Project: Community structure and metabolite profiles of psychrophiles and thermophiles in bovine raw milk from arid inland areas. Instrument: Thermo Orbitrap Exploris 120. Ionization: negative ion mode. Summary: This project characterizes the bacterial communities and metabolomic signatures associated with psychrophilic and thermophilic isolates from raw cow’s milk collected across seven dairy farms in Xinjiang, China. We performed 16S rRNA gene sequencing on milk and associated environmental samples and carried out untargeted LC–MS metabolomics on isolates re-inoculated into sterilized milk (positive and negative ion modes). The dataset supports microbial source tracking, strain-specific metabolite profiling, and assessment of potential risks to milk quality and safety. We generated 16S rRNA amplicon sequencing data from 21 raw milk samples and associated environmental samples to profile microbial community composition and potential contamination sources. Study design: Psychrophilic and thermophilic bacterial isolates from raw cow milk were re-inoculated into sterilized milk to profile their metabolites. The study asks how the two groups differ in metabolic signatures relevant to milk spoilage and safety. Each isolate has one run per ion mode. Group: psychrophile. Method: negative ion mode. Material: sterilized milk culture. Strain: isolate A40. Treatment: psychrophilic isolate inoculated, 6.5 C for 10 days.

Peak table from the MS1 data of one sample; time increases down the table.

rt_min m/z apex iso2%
0.72 255.8383 3.0e5 -
0.72 312.9096 3.0e5 48
0.72 230.8021 3.0e5 -
0.72 236.8000 2.8e5 -
0.72 137.8924 2.7e5 -
0.72 254.8370 2.6e5 -
0.72 329.9239 2.2e5 -
0.72 257.8381 2.2e5 -
0.72 232.8021 2.2e5 -
0.72 238.0843 2.2e5 -
0.72 231.8037 2.1e5 -
0.73 128.8927 4.2e5 103
0.73 174.8616 3.5e5 -
0.73 146.8673 2.8e5 -
0.73 144.8703 2.7e5 -
0.73 176.8596 2.4e5 -
0.73 208.9354 1.1e6 -
0.73 180.8604 4.6e5 -
0.73 178.8597 3.0e5 -
0.74 210.9319 9.2e5 -
0.74 288.9092 7.8e5 -
0.74 286.9131 5.8e5 -
0.74 234.9213 3.5e5 -
0.74 171.9476 2.4e5 -
0.74 232.9255 2.3e5 -
0.74 155.9118 4.9e5 -
0.74 177.8606 2.8e5 -
0.75 182.9307 2.3e6 45
0.75 216.8810 1.0e6 -
0.75 218.8772 5.8e5 -
0.75 189.8621 3.8e5 -
0.75 169.0149 3.6e5 -
0.75 187.0427 3.2e5 -
0.75 195.8116 3.2e5 -
0.75 191.8587 3.0e5 -
0.75 198.9085 2.7e5 -
0.76 209.9498 4.1e7 14
0.76 225.9273 3.8e6 -
0.76 136.8923 3.3e6 -
0.76 146.9665 6.4e5 -
0.76 132.9008 4.8e5 -
0.76 197.8087 4.0e5 -
0.76 243.9002 1.2e7 39
0.76 247.8931 6.4e5 -
0.76 244.8975 2.5e5 -
0.77 566.1598 7.8e5 -
0.78 539.1405 4.9e5 39
0.78 746.2243 2.1e5 -
0.79 453.0934 9.1e5 -
0.79 549.1694 4.6e5 6
0.79 477.0126 3.2e5 40
0.80 404.1058 1.1e7 4
0.80 387.1156 1.1e7 4
0.80 719.2049 2.1e6 38
0.80 341.1099 7.5e5 3
0.80 377.0868 6.3e6 32
0.80 469.0228 1.1e6 4
0.81 126.9055 5.0e5 -
0.81 459.0463 8.9e5 6
0.81 537.0242 3.1e5 10
0.82 194.9066 1.6e6 -
0.82 116.9290 4.6e5 -
0.82 515.1637 4.3e5 4
0.82 195.9065 2.6e5 -
0.82 173.0462 1.2e6 1
0.82 283.0794 2.4e5 -
0.85 112.9861 1.9e6 -
0.87 196.9968 1.5e7 -
0.87 196.0006 6.9e6 -
0.87 195.0043 8.7e5 -
0.87 212.9709 6.2e5 8
0.87 211.9745 3.3e5 -
0.89 180.9737 3.0e5 -
0.89 112.9861 4.5e6 1
0.89 248.9615 4.9e5 2
0.89 316.9492 3.6e5 3
0.90 100.9341 3.2e5 -
0.90 288.9542 2.1e5 -
0.96 116.9290 5.8e5 -
1.01 116.9291 8.1e5 -
1.05 116.9291 9.1e5 -
1.07 272.8844 6.0e5 -
1.08 172.9587 2.2e5 -
1.09 116.9291 9.7e5 -
1.14 173.0463 1.8e6 1
1.16 112.9862 2.6e5 -
1.21 116.9291 1.3e6 -
1.24 112.9862 2.3e5 -
1.26 116.9291 1.3e6 -
1.31 116.9291 1.3e6 -
1.33 116.9291 1.3e6 -
1.40 192.9123 2.4e5 -
1.43 116.9291 1.3e6 -
1.43 195.9066 7.3e5 -
1.45 194.9067 4.3e6 -
1.45 196.9043 2.3e5 -
1.52 116.9291 1.3e6 -
1.61 116.9291 1.2e6 -
1.72 116.9291 1.2e6 -
1.72 198.0335 4.0e5 -
